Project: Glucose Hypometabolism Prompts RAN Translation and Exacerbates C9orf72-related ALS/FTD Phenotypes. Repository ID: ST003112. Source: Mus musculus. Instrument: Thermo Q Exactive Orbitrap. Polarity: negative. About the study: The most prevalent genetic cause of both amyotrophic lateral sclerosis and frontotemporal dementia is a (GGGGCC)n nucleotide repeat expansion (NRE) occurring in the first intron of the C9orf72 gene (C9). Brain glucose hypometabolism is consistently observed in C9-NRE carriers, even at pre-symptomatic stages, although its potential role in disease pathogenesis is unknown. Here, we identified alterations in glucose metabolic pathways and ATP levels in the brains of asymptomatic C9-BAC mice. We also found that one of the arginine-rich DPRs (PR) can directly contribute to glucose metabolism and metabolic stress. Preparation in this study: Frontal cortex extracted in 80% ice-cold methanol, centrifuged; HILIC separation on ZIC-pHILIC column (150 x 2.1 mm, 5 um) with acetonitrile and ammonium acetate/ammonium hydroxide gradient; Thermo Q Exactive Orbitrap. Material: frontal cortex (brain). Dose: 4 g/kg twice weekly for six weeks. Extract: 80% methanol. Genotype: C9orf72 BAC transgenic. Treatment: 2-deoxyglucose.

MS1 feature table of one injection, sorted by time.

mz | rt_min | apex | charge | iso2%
232.979 | 8.10 | 1.6e5 | - | -
223.020 | 8.10 | 1.0e5 | - | -
208.934 | 8.10 | 9.3e4 | - | -
167.046 | 8.10 | 3.6e4 | - | -
217.035 | 8.12 | 1.1e5 | - | -
367.015 | 8.12 | 8.1e4 | - | -
116.929 | 8.12 | 6.7e4 | - | -
226.012 | 8.14 | 3.4e5 | - | -
256.971 | 8.14 | 1.0e5 | - | -
170.997 | 8.14 | 7.1e4 | - | -
194.046 | 8.14 | 4.3e4 | - | -
213.005 | 8.14 | 4.3e4 | - | -
235.034 | 8.14 | 4.0e4 | - | -
228.000 | 8.16 | 1.9e5 | - | -
372.116 | 8.16 | 9.4e4 | - | -
89.038 | 8.16 | 7.1e4 | - | -
198.075 | 8.16 | 6.6e4 | - | -
161.009 | 8.16 | 5.8e4 | - | -
446.091 | 8.16 | 5.6e4 | - | -
310.053 | 8.16 | 4.8e4 | - | -
261.056 | 8.16 | 3.8e4 | - | -
440.073 | 8.16 | 3.4e4 | - | -
364.087 | 8.18 | 1.6e5 | - | -
205.072 | 8.18 | 9.3e4 | - | -
259.059 | 8.18 | 7.4e4 | - | -
83.025 | 8.18 | 4.4e4 | - | -
401.057 | 8.18 | 4.3e4 | - | -
122.025 | 8.20 | 2.6e5 | - | -
142.020 | 8.20 | 2.0e5 | - | -
228.009 | 8.20 | 9.6e4 | - | -
283.080 | 8.20 | 6.5e4 | - | -
335.143 | 8.20 | 6.0e4 | - | -
381.031 | 8.20 | 4.9e4 | - | -
192.034 | 8.20 | 4.4e4 | - | -
87.045 | 8.20 | 3.5e4 | - | -
174.955 | 8.20 | 3.5e4 | - | -
199.098 | 8.20 | 3.2e4 | - | -
219.175 | 8.20 | 3.2e4 | - | -
256.095 | 8.20 | 3.1e4 | - | -
185.093 | 8.20 | 2.9e4 | - | -
114.936 | 8.22 | 3.3e5 | - | -
365.036 | 8.22 | 3.0e5 | - | -
189.004 | 8.22 | 1.4e5 | - | -
216.013 | 8.22 | 8.7e4 | - | -
196.073 | 8.22 | 8.1e4 | - | -
196.059 | 8.22 | 8.0e4 | - | -
445.205 | 8.22 | 5.7e4 | - | -
382.063 | 8.22 | 5.1e4 | - | -
305.023 | 8.22 | 5.0e4 | - | -
155.071 | 8.22 | 4.8e4 | - | -
137.987 | 8.22 | 4.6e4 | - | -
247.057 | 8.22 | 4.2e4 | - | -
225.008 | 8.22 | 3.8e4 | - | -
235.039 | 8.22 | 3.8e4 | - | -
351.057 | 8.22 | 3.0e4 | - | -
92.032 | 8.22 | 2.8e4 | - | -
218.006 | 8.24 | 1.6e5 | 1 | -
140.969 | 8.24 | 9.8e4 | - | -
132.868 | 8.24 | 7.5e4 | - | -
220.996 | 8.24 | 5.1e4 | - | -
290.052 | 8.24 | 4.5e4 | - | -
249.079 | 8.24 | 4.1e4 | - | -
308.062 | 8.24 | 3.9e4 | - | -
118.015 | 8.24 | 3.9e4 | - | -
256.059 | 8.24 | 3.8e4 | - | -
374.992 | 8.24 | 3.0e4 | - | -
89.004 | 8.26 | 2.1e5 | - | -
252.145 | 8.26 | 6.5e4 | - | -
163.025 | 8.26 | 6.1e4 | - | -
121.031 | 8.28 | 1.2e5 | - | -
119.038 | 8.28 | 4.7e4 | - | -
150.056 | 8.28 | 4.2e4 | - | -
211.134 | 8.28 | 4.0e4 | - | -
99.020 | 8.28 | 3.7e4 | - | -
165.056 | 8.28 | 3.1e4 | - | -
170.082 | 8.28 | 3.1e4 | - | -
94.981 | 8.31 | 2.5e5 | - | -
383.047 | 8.31 | 2.1e5 | 1 | -
162.077 | 8.31 | 2.1e5 | - | -
364.052 | 8.31 | 1.6e5 | - | -
211.082 | 8.31 | 1.6e5 | - | -
354.104 | 8.31 | 7.6e4 | - | -
250.057 | 8.31 | 6.9e4 | - | -
268.997 | 8.31 | 6.4e4 | - | -
121.039 | 8.31 | 6.0e4 | - | -
143.021 | 8.31 | 5.2e4 | - | -
336.094 | 8.31 | 4.9e4 | - | -
251.041 | 8.31 | 4.9e4 | - | -
366.039 | 8.31 | 4.1e4 | - | -
409.110 | 8.31 | 4.0e4 | - | -
189.040 | 8.31 | 4.0e4 | - | -
175.013 | 8.31 | 3.4e4 | - | -
113.989 | 8.31 | 3.3e4 | - | -
213.113 | 8.31 | 3.2e4 | - | -
133.014 | 8.31 | 3.1e4 | - | -
129.030 | 8.31 | 3.0e4 | - | -
171.077 | 8.31 | 2.6e4 | - | -
325.042 | 8.33 | 1.9e5 | - | -
175.025 | 8.33 | 1.9e5 | - | -
159.030 | 8.33 | 8.6e4 | - | -
686.142 | 8.33 | 7.0e4 | - | -
191.039 | 8.33 | 5.1e4 | - | -
198.090 | 8.33 | 4.3e4 | - | -
160.061 | 8.33 | 3.9e4 | - | -
351.074 | 8.33 | 3.5e4 | - | -
135.051 | 8.33 | 2.8e4 | - | -
337.015 | 8.33 | 2.6e4 | - | -
201.025 | 8.35 | 1.9e5 | - | -
287.008 | 8.35 | 1.8e5 | - | -
303.060 | 8.35 | 1.5e5 | - | -
159.077 | 8.35 | 7.1e4 | - | -
156.963 | 8.35 | 6.9e4 | - | -
240.970 | 8.35 | 4.0e4 | - | -
351.104 | 8.35 | 3.6e4 | - | -
203.023 | 8.35 | 3.1e4 | - | -
161.036 | 8.35 | 3.1e4 | - | -
141.023 | 8.35 | 3.0e4 | - | -
172.062 | 8.35 | 2.8e4 | - | -
152.046 | 8.35 | 2.8e4 | - | -
280.104 | 8.37 | 8.9e4 | - | -
381.115 | 8.37 | 6.4e4 | - | -
343.053 | 8.37 | 6.3e4 | - | -
204.088 | 8.37 | 6.1e4 | - | -
391.020 | 8.37 | 4.5e4 | - | -
192.958 | 8.37 | 3.8e4 | - | -
363.105 | 8.37 | 3.7e4 | - | -
221.025 | 8.37 | 3.1e4 | - | -
315.032 | 8.37 | 2.8e4 | - | -
163.051 | 8.37 | 2.7e4 | - | -
152.023 | 8.39 | 2.4e5 | - | -
189.088 | 8.39 | 1.2e5 | - | -
322.114 | 8.39 | 1.1e5 | - | -
243.124 | 8.39 | 8.1e4 | - | -
116.972 | 8.39 | 5.5e4 | - | -
291.157 | 8.39 | 4.8e4 | - | -
176.056 | 8.39 | 4.7e4 | - | -
171.020 | 8.39 | 3.9e4 | - | -
341.121 | 8.39 | 3.6e4 | - | -
257.176 | 8.39 | 3.1e4 | - | -
181.009 | 8.39 | 2.9e4 | - | -
185.045 | 8.39 | 2.6e4 | - | -
308.081 | 8.41 | 2.5e5 | 1 | -
352.125 | 8.41 | 1.8e5 | - | -
304.036 | 8.41 | 1.5e5 | - | -
128.073 | 8.41 | 8.8e4 | - | -
158.910 | 8.41 | 8.7e4 | - | -
108.020 | 8.41 | 6.8e4 | - | -
147.066 | 8.41 | 6.5e4 | - | -
182.046 | 8.41 | 3.9e4 | - | -
234.987 | 8.41 | 3.6e4 | - | -
183.102 | 8.41 | 3.5e4 | - | -
211.042 | 8.41 | 2.5e4 | - | -
174.992 | 8.43 | 2.5e5 | - | -
286.024 | 8.43 | 1.1e5 | - | -
344.029 | 8.43 | 9.4e4 | - | -
119.039 | 8.43 | 5.0e4 | - | -
345.141 | 8.43 | 4.8e4 | - | -
357.089 | 8.43 | 4.7e4 | - | -
96.987 | 8.43 | 3.7e4 | - | -
112.922 | 8.43 | 3.7e4 | - | -
130.059 | 8.43 | 2.8e4 | - | -
135.971 | 8.45 | 2.1e5 | - | -
88.910 | 8.45 | 8.6e4 | - | -
155.009 | 8.45 | 7.1e4 | - | -
311.062 | 8.45 | 6.9e4 | - | -
150.977 | 8.45 | 6.2e4 | - | -
257.078 | 8.45 | 5.7e4 | - | -
151.076 | 8.45 | 3.5e4 | - | -
139.040 | 8.45 | 3.5e4 | - | -
361.063 | 8.45 | 3.3e4 | - | -
245.103 | 8.45 | 3.0e4 | - | -
124.988 | 8.45 | 2.9e4 | - | -
213.186 | 8.45 | 2.6e4 | - | -
119.001 | 8.45 | 2.6e4 | - | -
210.038 | 8.47 | 2.9e5 | - | -
302.001 | 8.47 | 2.9e5 | - | -
279.060 | 8.47 | 1.8e5 | - | -
150.017 | 8.47 | 4.3e4 | - | -
321.050 | 8.47 | 4.0e4 | - | -
118.918 | 8.47 | 3.3e4 | - | -
239.060 | 8.47 | 3.0e4 | - | -
323.098 | 8.47 | 2.7e4 | - | -
125.097 | 8.47 | 2.6e4 | - | -
169.017 | 8.49 | 3.4e5 | - | -
89.003 | 8.49 | 2.4e5 | - | -
128.039 | 8.49 | 1.3e5 | - | -
128.074 | 8.49 | 6.6e4 | - | -
292.041 | 8.49 | 5.7e4 | - | -
104.035 | 8.49 | 2.9e4 | - | -
401.057 | 8.49 | 2.6e4 | - | -
156.991 | 8.51 | 2.3e5 | - | -
128.031 | 8.51 | 8.8e4 | - | -
134.865 | 8.51 | 4.8e4 | - | -
128.043 | 8.51 | 3.4e4 | - | -
153.056 | 8.51 | 3.0e4 | - | -
267.073 | 8.51 | 2.7e4 | - | -
116.043 | 8.51 | 2.7e4 | - | -
347.037 | 8.53 | 2.5e5 | 1 | -
89.003 | 8.53 | 2.0e5 | - | -
307.043 | 8.53 | 9.7e4 | - | -
167.035 | 8.53 | 5.0e4 | - | -
119.030 | 8.53 | 3.7e4 | - | -
145.087 | 8.53 | 3.4e4 | - | -
176.035 | 8.53 | 3.0e4 | - | -
187.109 | 8.53 | 2.8e4 | - | -
225.007 | 8.55 | 3.2e5 | - | -
235.954 | 8.55 | 2.2e5 | - | -
213.013 | 8.55 | 1.3e5 | - | -
193.072 | 8.55 | 8.3e4 | - | -
289.140 | 8.55 | 4.1e4 | - | -
99.045 | 8.55 | 3.3e4 | - | -
313.931 | 8.55 | 3.1e4 | - | -
163.004 | 8.55 | 3.1e4 | - | -
112.023 | 8.55 | 2.9e4 | - | -
253.908 | 8.55 | 2.6e4 | - | -
118.030 | 8.55 | 2.5e4 | - | -
127.001 | 8.57 | 3.0e5 | - | -
253.093 | 8.57 | 2.1e5 | 1 | -
323.037 | 8.57 | 8.8e4 | - | -
302.122 | 8.57 | 7.4e4 | - | -
238.009 | 8.57 | 6.7e4 | - | -
254.029 | 8.57 | 6.1e4 | - | -
254.026 | 8.57 | 5.1e4 | - | -
329.026 | 8.57 | 4.0e4 | - | -
196.074 | 8.57 | 2.7e4 | - | -
221.801 | 8.57 | 2.7e4 | - | -
286.078 | 8.59 | 2.2e5 | 1 | -
131.010 | 8.59 | 1.3e5 | - | -
192.067 | 8.59 | 2.6e4 | - | -
213.026 | 8.59 | 2.6e4 | - | -
349.125 | 8.61 | 1.1e5 | - | -
223.093 | 8.61 | 6.0e4 | - | -
123.989 | 8.61 | 4.8e4 | - | -
250.130 | 8.61 | 4.6e4 | - | -
167.002 | 8.61 | 3.1e4 | - | -
189.052 | 8.61 | 2.9e4 | - | -
152.072 | 8.61 | 2.6e4 | - | -
353.128 | 8.61 | 2.6e4 | - | -
223.082 | 8.63 | 2.5e5 | 1 | -
364.052 | 8.63 | 2.1e5 | 1 | -
174.012 | 8.63 | 1.8e5 | - | -
294.131 | 8.63 | 1.3e5 | - | -
198.090 | 8.63 | 9.5e4 | - | -
205.072 | 8.63 | 8.7e4 | - | -
252.145 | 8.63 | 6.1e4 | - | -
220.083 | 8.63 | 6.0e4 | - | -
219.098 | 8.63 | 4.7e4 | - | -
139.051 | 8.63 | 3.4e4 | - | -
366.039 | 8.63 | 2.9e4 | - | -
185.057 | 8.63 | 2.5e4 | - | -
281.108 | 8.65 | 3.3e5 | 1 | -
228.084 | 8.65 | 2.1e5 | - | -
263.097 | 8.65 | 1.5e5 | - | -
225.109 | 8.65 | 1.4e5 | - | -
308.099 | 8.65 | 6.0e4 | - | -
280.104 | 8.65 | 5.3e4 | - | -
209.067 | 8.65 | 4.9e4 | - | -
361.089 | 8.65 | 4.5e4 | - | -
172.025 | 8.65 | 4.1e4 | - | -
381.078 | 8.65 | 3.4e4 | - | -
165.030 | 8.65 | 3.2e4 | - | -
184.074 | 8.65 | 3.0e4 | - | -
138.031 | 8.65 | 3.0e4 | - | -
262.093 | 8.65 | 2.9e4 | - | -
143.991 | 8.67 | 1.5e5 | - | -
142.975 | 8.69 | 6.6e4 | - | -
272.062 | 8.69 | 4.3e4 | - | -
379.100 | 8.69 | 3.5e4 | - | -
271.042 | 8.69 | 3.1e4 | - | -
242.052 | 8.71 | 2.1e5 | - | -
343.187 | 8.71 | 6.5e4 | - | -
206.046 | 8.71 | 5.3e4 | - | -
219.977 | 8.71 | 4.7e4 | - | -
346.162 | 8.71 | 4.6e4 | - | -
129.976 | 8.71 | 2.9e4 | - | -
272.026 | 8.73 | 5.7e4 | - | -
229.108 | 8.75 | 5.1e4 | - | -
160.977 | 8.77 | 7.1e4 | - | -
255.013 | 8.77 | 4.8e4 | - | -
82.972 | 8.77 | 4.6e4 | - | -
225.062 | 8.77 | 3.8e4 | - | -
251.016 | 8.77 | 3.7e4 | - | -
265.044 | 8.77 | 3.5e4 | - | -
299.073 | 8.77 | 2.7e4 | - | -
386.094 | 8.77 | 2.6e4 | - | -
188.972 | 8.79 | 1.9e5 | - | -
80.975 | 8.79 | 1.2e5 | - | -
256.086 | 8.79 | 8.1e4 | - | -
284.991 | 8.79 | 6.0e4 | - | -
193.035 | 8.79 | 4.1e4 | - | -
338.057 | 8.79 | 3.3e4 | - | -
253.907 | 8.79 | 3.3e4 | - | -
344.072 | 8.79 | 2.7e4 | - | -
235.954 | 8.81 | 2.8e5 | - | -
187.010 | 8.81 | 6.8e4 | - | -
248.054 | 8.81 | 6.1e4 | - | -
236.041 | 8.81 | 5.2e4 | - | -
372.094 | 8.81 | 4.6e4 | - | -
199.072 | 8.81 | 2.9e4 | - | -
157.013 | 8.81 | 2.8e4 | - | -
283.030 | 8.81 | 2.7e4 | - | -
211.098 | 8.81 | 2.7e4 | - | -
118.918 | 8.83 | 1.1e5 | - | -
262.070 | 8.83 | 1.1e5 | - | -
215.033 | 8.83 | 6.5e4 | - | -
215.994 | 8.83 | 6.3e4 | - | -
237.025 | 8.83 | 5.6e4 | - | -
383.122 | 8.83 | 4.3e4 | - | -
420.059 | 8.83 | 2.9e4 | - | -
236.953 | 8.83 | 2.8e4 | - | -
201.113 | 8.85 | 1.8e5 | 1 | -
203.067 | 8.85 | 6.5e4 | - | -
139.999 | 8.85 | 3.9e4 | - | -
220.018 | 8.85 | 2.7e4 | - | -
338.073 | 8.87 | 3.0e5 | 1 | -
144.030 | 8.87 | 2.3e5 | - | -
159.077 | 8.87 | 1.7e5 | - | -
336.057 | 8.87 | 8.4e4 | - | -
133.050 | 8.87 | 8.4e4 | - | -
197.012 | 8.87 | 7.2e4 | - | -
313.931 | 8.87 | 7.0e4 | - | -
218.963 | 8.87 | 6.2e4 | - | -
180.088 | 8.87 | 5.0e4 | - | -
354.083 | 8.87 | 4.4e4 | - | -
268.050 | 8.87 | 2.5e4 | - | -
192.034 | 8.89 | 4.5e4 | - | -
209.004 | 8.89 | 3.0e4 | - | -
126.020 | 8.92 | 1.4e5 | - | -
292.031 | 8.92 | 3.7e4 | - | -
320.011 | 8.92 | 3.4e4 | - | -
226.012 | 8.94 | 2.1e5 | 1 | 38
210.983 | 8.94 | 1.7e5 | - | -
89.047 | 8.94 | 1.1e5 | - | -
242.044 | 8.94 | 4.2e4 | - | -
293.052 | 8.94 | 2.8e4 | - | -
195.045 | 8.94 | 2.7e4 | - | -
383.047 | 8.96 | 2.7e5 | - | -
311.062 | 8.96 | 8.6e4 | - | -
331.067 | 8.96 | 3.5e4 | - | -
374.992 | 8.96 | 2.9e4 | - | -
157.050 | 8.98 | 1.3e5 | - | -
89.002 | 8.98 | 1.1e5 | - | -
358.987 | 8.98 | 6.7e4 | - | -
359.039 | 9.00 | 6.8e4 | - | -
163.061 | 9.00 | 5.9e4 | - | -
267.025 | 9.00 | 4.1e4 | - | -
376.065 | 9.00 | 2.7e4 | - | -
137.036 | 9.02 | 2.7e5 | - | -
132.868 | 9.02 | 7.3e4 | - | -
495.119 | 9.02 | 6.8e4 | - | -
350.109 | 9.02 | 6.5e4 | - | -
274.981 | 9.02 | 6.0e4 | - | -
168.078 | 9.02 | 4.5e4 | - | -
134.865 | 9.02 | 4.4e4 | - | -
229.000 | 9.02 | 4.1e4 | - | -
82.954 | 9.02 | 3.8e4 | - | -
256.996 | 9.02 | 2.7e4 | - | -
196.029 | 9.04 | 3.6e4 | - | -
294.047 | 9.04 | 2.9e4 | - | -
173.093 | 9.06 | 2.2e5 | - | -
173.082 | 9.06 | 9.7e4 | - | -
135.031 | 9.06 | 8.7e4 | - | -
381.009 | 9.06 | 5.8e4 | - | -
155.046 | 9.08 | 1.4e5 | - | -
124.954 | 9.08 | 9.2e4 | - | -
313.114 | 9.08 | 3.6e4 | - | -
463.012 | 9.08 | 2.9e4 | - | -
381.068 | 9.08 | 2.9e4 | - | -
135.971 | 9.10 | 2.0e5 | - | -
124.986 | 9.10 | 1.2e5 | - | -
158.046 | 9.10 | 6.9e4 | - | -
175.072 | 9.10 | 5.6e4 | - | -
239.040 | 9.10 | 4.4e4 | - | -
176.002 | 9.10 | 2.7e4 | - | -
309.101 | 9.13 | 2.0e5 | 1 | -
231.124 | 9.13 | 5.5e4 | - | -
219.045 | 9.13 | 4.8e4 | - | -
114.031 | 9.13 | 4.2e4 | - | -
315.039 | 9.13 | 3.9e4 | - | -
170.833 | 9.13 | 3.8e4 | - | -
288.998 | 9.13 | 3.7e4 | - | -
285.046 | 9.13 | 3.5e4 | - | -
244.119 | 9.13 | 3.2e4 | - | -
168.836 | 9.13 | 2.9e4 | - | -
125.991 | 9.15 | 2.0e5 | - | -
217.048 | 9.15 | 1.3e5 | - | -
316.034 | 9.15 | 1.2e5 | - | -
206.994 | 9.15 | 1.1e5 | - | -
272.972 | 9.15 | 9.4e4 | - | -
79.957 | 9.15 | 7.3e4 | - | -
301.004 | 9.15 | 3.0e4 | - | -
244.067 | 9.15 | 2.8e4 | - | -
141.023 | 9.15 | 2.5e4 | - | -
307.070 | 9.17 | 2.9e5 | 1 | -
299.956 | 9.17 | 1.3e5 | 1 | -
315.003 | 9.17 | 1.0e5 | - | -
159.030 | 9.17 | 6.3e4 | - | -
283.035 | 9.17 | 6.2e4 | - | -
106.981 | 9.17 | 6.1e4 | - | -
202.969 | 9.17 | 5.0e4 | - | -
